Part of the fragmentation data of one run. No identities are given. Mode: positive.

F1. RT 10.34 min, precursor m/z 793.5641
{"mass": [184.071,791.568,793.563], "relInt": [4,3,100]}

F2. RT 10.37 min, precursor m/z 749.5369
{"mass": [184.073,747.531,749.536], "relInt": [3,3,100]}

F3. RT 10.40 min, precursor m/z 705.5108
{"mass": [184.075,309.279,703.497,705.511], "relInt": [2,5,3,100]}

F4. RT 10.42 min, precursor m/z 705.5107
{"mass": [184.074,309.276,705.510], "relInt": [3,6,100]}

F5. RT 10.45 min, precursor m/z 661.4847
{"mass": [311.298,661.486], "relInt": [2,100]}

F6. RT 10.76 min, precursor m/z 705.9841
{"mass": [133.086,144.077,166.091,177.111,184.073,221.143,309.277,333.188,703.497], "relInt": [100,95,49,87,73,31,66,32,42]}

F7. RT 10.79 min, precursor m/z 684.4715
{"mass": [133.086,144.077,166.091,177.112,188.104,283.261,284.268,312.296,325.272,377.214], "relInt": [100,85,78,52,57,100,55,66,68,58]}

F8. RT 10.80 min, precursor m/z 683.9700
{"mass": [133.085,144.074,166.091,177.114,210.114,283.262,284.265,311.291,312.295,325.273,333.186,377.210,680.434,680.605], "relInt": [26,28,30,37,26,100,34,45,25,53,44,64,33,27]}

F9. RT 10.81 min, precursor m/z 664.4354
{"mass": [144.075,283.265,297.279,307.261,309.277,311.294,312.298,661.477,664.435], "relInt": [5,7,13,4,9,42,9,6,100]}

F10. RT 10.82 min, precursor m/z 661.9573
{"mass": [133.085,144.076,166.088,177.111,188.104,210.113,309.280,311.293,333.186,336.207,659.469], "relInt": [22,19,11,10,14,10,21,24,10,10,100]}

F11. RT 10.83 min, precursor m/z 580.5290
{"mass": [227.200,228.203,253.216,254.219,255.232,256.235,281.247,282.251,283.262,284.265,309.279,310.281,580.528], "relInt": [77,10,49,7,100,22,85,22,55,9,69,19,60]}

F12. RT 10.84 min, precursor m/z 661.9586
{"mass": [117.091,133.086,166.090,177.113,188.102,210.112,297.284,309.280,311.293,336.212,657.368,659.469], "relInt": [15,22,15,11,17,10,12,15,21,23,12,100]}

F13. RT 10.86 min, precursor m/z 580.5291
{"mass": [227.199,228.203,253.216,254.220,255.232,256.234,257.237,281.246,282.250,283.263,284.265,309.278,310.281,537.308,538.310,580.529], "relInt": [60,10,83,17,100,15,4,85,16,95,21,53,16,9,5,59]}

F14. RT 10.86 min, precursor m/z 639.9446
{"mass": [133.085,144.076,155.097,166.091,177.113,178.115,188.103,221.138,253.214,255.231,283.261,309.280,310.285,311.292,312.300,333.189,377.212,455.326], "relInt": [72,66,21,35,34,27,42,22,22,29,100,34,23,85,37,26,23,23]}

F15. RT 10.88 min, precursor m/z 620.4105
{"mass": [133.085,166.088,269.246,613.336,618.450,620.412], "relInt": [5,3,6,3,3,100]}

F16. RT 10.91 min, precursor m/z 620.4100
{"mass": [144.078,166.094,177.112,188.106,221.138,269.246,421.236,620.410], "relInt": [7,5,5,5,4,10,3,100]}

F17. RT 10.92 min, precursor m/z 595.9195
{"mass": [133.087,144.077,166.091,177.113,227.203,255.230,269.249,270.249,283.261,333.184,377.211], "relInt": [84,100,71,56,37,76,95,41,73,38,39]}

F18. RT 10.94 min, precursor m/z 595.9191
{"mass": [133.085,144.076,166.090,177.112,188.101,221.139,255.234,269.245,283.264,377.218], "relInt": [33,78,36,50,31,30,100,52,38,27]}

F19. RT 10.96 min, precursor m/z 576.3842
{"mass": [144.078,166.089,177.111,221.143,227.200,253.214,255.231,281.245,283.264,309.278,569.311,576.384], "relInt": [3,4,3,3,6,13,7,11,13,5,3,100]}

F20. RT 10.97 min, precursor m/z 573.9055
{"mass": [133.085,144.075,166.091,177.113,256.234,333.190,419.222,471.321,571.414], "relInt": [79,67,56,100,54,64,50,52,48]}

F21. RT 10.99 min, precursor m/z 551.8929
{"mass": [133.085,144.076,166.090,177.111,199.169,227.198,255.232,283.264,311.292,333.186,377.213], "relInt": [48,43,16,30,38,58,100,50,60,16,17]}

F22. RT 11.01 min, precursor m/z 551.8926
{"mass": [133.086,144.074,166.088,177.111,199.170,227.201,255.231,256.233,283.261,311.292,333.186,377.216,525.292], "relInt": [52,42,25,53,34,69,100,27,53,50,20,35,20]}

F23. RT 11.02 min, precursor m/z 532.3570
{"mass": [133.084,177.111,221.140,377.214,532.356], "relInt": [5,7,4,5,100]}

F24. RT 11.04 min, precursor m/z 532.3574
{"mass": [133.085,144.077,166.089,177.109,333.186,532.357], "relInt": [4,4,4,3,5,100]}

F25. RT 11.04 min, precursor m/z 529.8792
{"mass": [133.086,144.076,227.130,333.193,341.305,377.214,421.243,525.287], "relInt": [64,70,59,46,73,69,53,100]}

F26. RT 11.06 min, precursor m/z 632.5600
{"mass": [109.100,279.230,281.247,282.248,283.263,284.266,305.247,306.254,307.262,308.265,309.275,632.561], "relInt": [4,7,60,17,100,24,48,8,46,13,7,63]}

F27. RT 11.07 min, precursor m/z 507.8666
{"mass": [133.085,144.076,166.088,177.112,333.186,377.212,481.263], "relInt": [82,68,100,77,59,87,59]}

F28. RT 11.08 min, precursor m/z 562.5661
{"mass": [253.265,279.283,281.294,282.281,283.282,309.326,559.513,560.521,562.566], "relInt": [5,4,71,35,8,3,9,7,100]}

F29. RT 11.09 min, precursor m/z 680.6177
{"mass": [263.235,283.262,307.263,308.267,309.277,311.294,312.298,323.259,325.273,678.600,680.617], "relInt": [5,5,27,5,10,100,24,13,14,13,43]}

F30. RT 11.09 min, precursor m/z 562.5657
{"mass": [281.296,282.281,283.281,560.527,562.567], "relInt": [70,37,5,4,100]}

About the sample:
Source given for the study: Homo sapiens
Instrument: maXis
Preparation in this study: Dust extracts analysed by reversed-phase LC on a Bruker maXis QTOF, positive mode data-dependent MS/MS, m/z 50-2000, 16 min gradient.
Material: child mattress dust
Health: asthma
Data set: Mattress Dust
